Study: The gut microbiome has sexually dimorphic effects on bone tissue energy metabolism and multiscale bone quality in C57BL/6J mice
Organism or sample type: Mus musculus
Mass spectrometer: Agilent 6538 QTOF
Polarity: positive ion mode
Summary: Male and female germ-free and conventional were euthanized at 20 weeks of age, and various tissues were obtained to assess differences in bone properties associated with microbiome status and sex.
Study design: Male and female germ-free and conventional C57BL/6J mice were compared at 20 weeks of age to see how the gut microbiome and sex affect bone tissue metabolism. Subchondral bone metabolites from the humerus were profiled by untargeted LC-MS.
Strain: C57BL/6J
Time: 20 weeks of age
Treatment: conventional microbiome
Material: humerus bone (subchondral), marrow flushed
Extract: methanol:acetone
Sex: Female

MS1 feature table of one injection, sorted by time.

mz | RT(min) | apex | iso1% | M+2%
227.158 | 23.25 | 2.8e3 | - | -
886.759 | 23.35 | 2.9e3 | - | -
1074.745 | 23.37 | 2.7e3 | - | -
1034.758 | 23.37 | 2.6e3 | - | -
1142.731 | 23.37 | 2.6e3 | - | -
422.875 | 23.39 | 4.5e3 | - | -
146.978 | 23.39 | 3.3e3 | - | -
124.218 | 23.39 | 1.8e3 | - | -
354.892 | 23.41 | 3.0e3 | - | -
176.062 | 23.44 | 2.6e3 | - | -
124.183 | 23.44 | 2.6e3 | - | -
124.229 | 23.46 | 1.9e3 | - | -
761.820 | 23.48 | 2.2e3 | - | -
990.787 | 23.53 | 3.1e3 | - | -
162.996 | 23.55 | 3.8e3 | - | -
1006.757 | 23.57 | 3.1e3 | - | -
1100.747 | 23.62 | 5.1e3 | - | -
1304.704 | 23.64 | 3.1e3 | - | -
786.826 | 23.66 | 3.0e3 | - | -
651.855 | 23.66 | 2.9e3 | - | -
1059.779 | 23.66 | 2.6e3 | - | -
872.819 | 23.66 | 2.4e3 | - | -
694.824 | 23.69 | 4.7e3 | - | -
1382.721 | 23.69 | 4.0e3 | - | -
431.913 | 23.69 | 3.8e3 | - | -
898.784 | 23.69 | 3.5e3 | - | -
1016.788 | 23.71 | 4.4e3 | - | -
1372.694 | 23.71 | 2.7e3 | - | -
1450.710 | 23.71 | 2.4e3 | - | -
135.102 | 23.73 | 4.2e3 | - | -
1236.719 | 23.73 | 3.8e3 | - | -
139.117 | 23.73 | 3.1e3 | - | -
991.790 | 23.73 | 2.9e3 | - | -
363.925 | 23.73 | 2.6e3 | - | -
880.817 | 23.75 | 5.3e3 | - | -
812.830 | 23.75 | 4.8e3 | - | -
940.806 | 23.75 | 2.8e3 | - | -
1314.732 | 23.78 | 4.6e3 | - | -
948.803 | 23.78 | 4.5e3 | - | -
583.873 | 23.78 | 3.4e3 | - | -
1168.733 | 23.80 | 4.8e3 | - | -
762.809 | 23.80 | 4.8e3 | - | -
907.817 | 23.80 | 3.6e3 | - | -
1084.777 | 23.80 | 3.4e3 | - | -
567.882 | 23.80 | 3.0e3 | - | -
830.796 | 23.82 | 3.6e3 | - | -
1220.749 | 23.85 | 2.6e3 | - | -
966.772 | 23.87 | 3.1e3 | - | -
227.037 | 23.87 | 2.7e3 | - | -
124.163 | 23.89 | 3.7e3 | - | -
245.133 | 23.91 | 3.2e3 | - | -
922.800 | 23.94 | 3.3e3 | - | -
1152.762 | 23.94 | 3.2e3 | - | -
991.793 | 23.96 | 2.8e3 | - | -
162.996 | 23.98 | 4.2e3 | - | -
975.804 | 23.98 | 2.6e3 | - | -
1059.784 | 24.03 | 2.2e3 | - | -
1127.763 | 24.05 | 2.4e3 | - | -
515.882 | 24.07 | 2.8e3 | - | -
666.822 | 24.09 | 2.8e3 | - | -
635.874 | 24.09 | 2.5e3 | - | -
268.257 | 24.09 | 2.1e3 | - | -
146.978 | 24.12 | 3.8e3 | - | -
298.022 | 24.14 | 2.5e3 | - | -
106.955 | 24.16 | 2.8e3 | - | -
284.907 | 24.16 | 2.4e3 | - | -
567.882 | 24.19 | 2.4e3 | - | -
515.882 | 24.21 | 2.8e3 | - | -
198.121 | 24.25 | 4.0e3 | - | -
870.766 | 24.25 | 1.9e3 | - | -
1034.759 | 24.25 | 1.9e3 | - | -
1006.756 | 24.28 | 2.0e3 | - | -
389.243 | 24.30 | 2.7e3 | - | -
447.901 | 24.44 | 3.4e3 | - | -
651.864 | 24.46 | 2.2e3 | - | -
268.257 | 24.46 | 2.0e3 | - | -
319.145 | 24.48 | 2.2e3 | - | -
215.119 | 24.50 | 3.4e3 | - | -
162.992 | 24.53 | 5.3e3 | - | -
499.894 | 24.53 | 2.1e3 | - | -
447.894 | 24.57 | 2.5e3 | - | -
870.775 | 24.66 | 1.7e3 | - | -
938.759 | 24.71 | 2.2e3 | - | -
228.949 | 24.71 | 2.0e3 | - | -
106.952 | 24.78 | 2.9e3 | - | -
215.119 | 24.80 | 2.7e3 | - | -
227.027 | 24.80 | 2.3e3 | - | -
245.133 | 24.84 | 2.5e3 | - | -
